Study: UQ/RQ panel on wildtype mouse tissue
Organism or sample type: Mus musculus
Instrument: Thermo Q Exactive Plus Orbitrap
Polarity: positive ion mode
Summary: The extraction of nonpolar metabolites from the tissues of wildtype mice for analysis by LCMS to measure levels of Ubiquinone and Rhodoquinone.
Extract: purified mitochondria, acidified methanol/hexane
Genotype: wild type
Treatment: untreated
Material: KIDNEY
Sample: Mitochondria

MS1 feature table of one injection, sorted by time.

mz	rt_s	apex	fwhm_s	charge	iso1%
857.591	596	3.9e4	3	-	-
822.609	596	6.9e4	2	-	-
898.483	596	6.7e4	0	-	-
875.472	596	6.7e4	4	-	-
870.462	596	6.3e4	7	-	-
894.518	596	6.0e4	4	-	-
964.486	596	4.8e4	2	-	-
993.411	596	4.6e4	4	-	-
949.502	596	4.0e4	1	-	-
857.448	596	7.4e4	3	-	-
927.527	596	6.0e4	3	-	-
841.433	596	8.6e4	5	-	-
993.402	596	4.0e4	3	-	-
794.455	596	7.5e4	7	-	-
869.472	596	5.5e4	8	-	-
845.541	596	5.1e4	3	-	-
973.441	596	4.6e4	3	-	-
800.530	596	4.5e4	1	1	70
885.563	596	1.1e5	1	-	-
845.559	596	6.9e4	1	-	-
716.536	596	5.9e4	5	-	-
832.440	596	4.9e4	2	-	-
895.506	596	4.1e4	1	-	-
797.537	596	1.1e5	3	-	-
862.447	596	7.0e4	5	-	-
907.474	596	6.4e4	1	-	-
976.433	596	4.7e4	2	-	-
965.497	597	9.1e4	2	-	-
881.507	597	9.1e4	4	-	-
927.750	597	7.7e4	3	-	-
822.614	597	6.6e4	2	-	-
897.473	597	6.1e4	1	-	-
857.581	597	5.1e4	1	-	-
849.471	597	4.8e4	2	-	-
831.577	597	1.2e5	4	-	-
840.435	597	1.3e5	3	-	-
886.552	597	7.4e4	8	-	-
856.443	597	1.3e5	2	-	-
822.450	597	7.3e4	1	1	70
926.548	597	4.5e4	2	-	-
806.262	597	3.9e4	4	-	-
907.615	597	9.0e4	8	-	-
949.508	597	4.9e4	1	-	-
899.486	597	4.7e4	3	-	-
825.473	597	4.6e4	3	-	-
822.606	597	7.1e4	3	-	-
852.559	597	5.3e4	1	-	-
927.515	597	6.3e4	2	-	-
890.607	597	5.8e4	7	-	-
875.488	597	5.4e4	1	-	-
873.487	597	5.1e4	3	-	-
845.545	597	4.8e4	1	-	-
766.309	598	6.8e4	13	-	-
718.565	598	6.3e4	6	-	-
878.569	598	6.1e4	3	-	-
794.459	598	5.9e4	3	-	-
831.433	598	4.0e4	2	-	-
935.547	598	5.2e4	1	-	-
965.489	598	8.9e4	3	-	-
874.709	598	6.1e4	1	-	-
767.423	598	5.6e4	3	-	-
852.547	598	4.9e4	1	-	-
897.486	598	6.1e4	3	1	84
940.480	598	5.4e4	1	-	-
874.467	598	8.4e4	2	-	-
930.618	598	7.2e4	8	-	-
918.500	598	4.1e4	1	-	-
792.284	598	8.7e4	13	-	-
758.466	598	8.1e4	7	-	-
803.449	598	4.1e4	1	-	-
792.344	599	7.1e4	6	-	-
863.572	599	3.9e4	1	-	-
890.601	599	5.6e4	2	-	-
822.460	599	5.0e4	2	-	-
824.470	599	6.7e4	1	-	-
927.756	599	6.7e4	5	-	-
895.528	599	4.3e4	1	-	-
880.599	599	6.0e4	6	-	-
903.570	599	4.8e4	1	-	-
875.485	599	5.4e4	2	-	-
891.466	599	5.4e4	2	-	-
916.514	599	4.3e4	1	-	-
800.540	599	4.3e4	3	-	-
792.897	599	7.7e4	1	-	-
854.560	599	6.3e4	5	-	-
913.563	600	6.4e4	1	-	-
899.722	600	7.2e4	0	-	-
766.829	600	5.3e4	5	-	-
717.528	600	4.1e4	3	-	-
862.411	600	7.0e4	1	-	-
895.509	600	4.9e4	3	-	-
664.465	600	4.0e4	8	-	-
787.505	600	1.5e5	2	-	-
864.429	600	7.7e4	1	-	-
944.514	600	5.1e4	1	-	-
938.445	600	5.0e4	3	-	-
870.440	600	6.5e4	2	-	-
802.560	600	7.4e4	2	-	-
967.529	600	5.8e4	3	-	-
754.545	601	1.5e5	7	1	49
